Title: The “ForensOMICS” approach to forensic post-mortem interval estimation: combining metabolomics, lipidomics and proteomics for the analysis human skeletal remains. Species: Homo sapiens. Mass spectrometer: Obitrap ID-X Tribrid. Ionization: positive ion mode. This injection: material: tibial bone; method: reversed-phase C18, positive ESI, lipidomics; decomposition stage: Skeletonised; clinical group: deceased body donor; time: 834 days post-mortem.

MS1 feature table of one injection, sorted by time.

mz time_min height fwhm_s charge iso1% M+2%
552.4833 6.37 2.3e5 6 - - -
832.6882 6.38 2.4e5 11 - - -
627.1020 6.39 2.6e5 8 - - -
371.2656 6.40 5.7e5 5 2 42 -
722.5523 6.40 3.7e5 9 - - -
707.5873 6.40 3.5e5 6 - - -
494.5668 6.40 2.3e5 6 - - -
787.5277 6.42 5.1e5 6 1 48 -
793.5455 6.42 3.0e5 6 1 51 -
823.5276 6.43 2.3e5 5 - - -
1184.8445 6.44 3.9e5 14 - - -
576.5508 6.44 3.9e5 6 - - -
1029.7295 6.44 3.8e5 5 1 58 -
723.0500 6.44 2.8e5 5 2 93 -
721.5858 6.44 2.6e5 7 1 54 -
855.5150 6.44 2.4e5 7 1 54 -
1052.8105 6.44 2.3e5 3 - - -
471.2835 6.46 1.1e6 6 1 42 -
1192.8016 6.48 2.7e5 5 1 97 -
734.5216 6.49 1.1e6 7 - - -
548.3937 6.49 1.1e6 16 - - -
1080.7975 6.49 1.1e6 9 - - -
533.7184 6.49 1.0e6 39 - - -
879.6117 6.49 9.7e5 7 2 89 -
557.4453 6.49 8.9e5 9 1 22 -
592.4199 6.49 8.3e5 3 - - -
772.6138 6.49 8.1e5 12 - - -
822.0721 6.49 8.1e5 9 2 61 -
902.1266 6.49 7.7e5 12 - - -
607.0952 6.49 7.6e5 7 1 24 -
727.0258 6.49 7.6e5 13 - - -
621.7706 6.49 7.6e5 14 - - -
705.0126 6.49 7.3e5 14 - - -
728.5889 6.49 7.3e5 3 - - -
669.5683 6.49 7.1e5 4 1 57 -
878.6411 6.49 6.7e5 7 - - -
1037.7746 6.49 6.4e5 8 1 49 -
858.6017 6.49 6.4e5 7 - - -
923.6372 6.49 6.2e5 3 2 96 -
844.0845 6.49 6.1e5 8 2 65 -
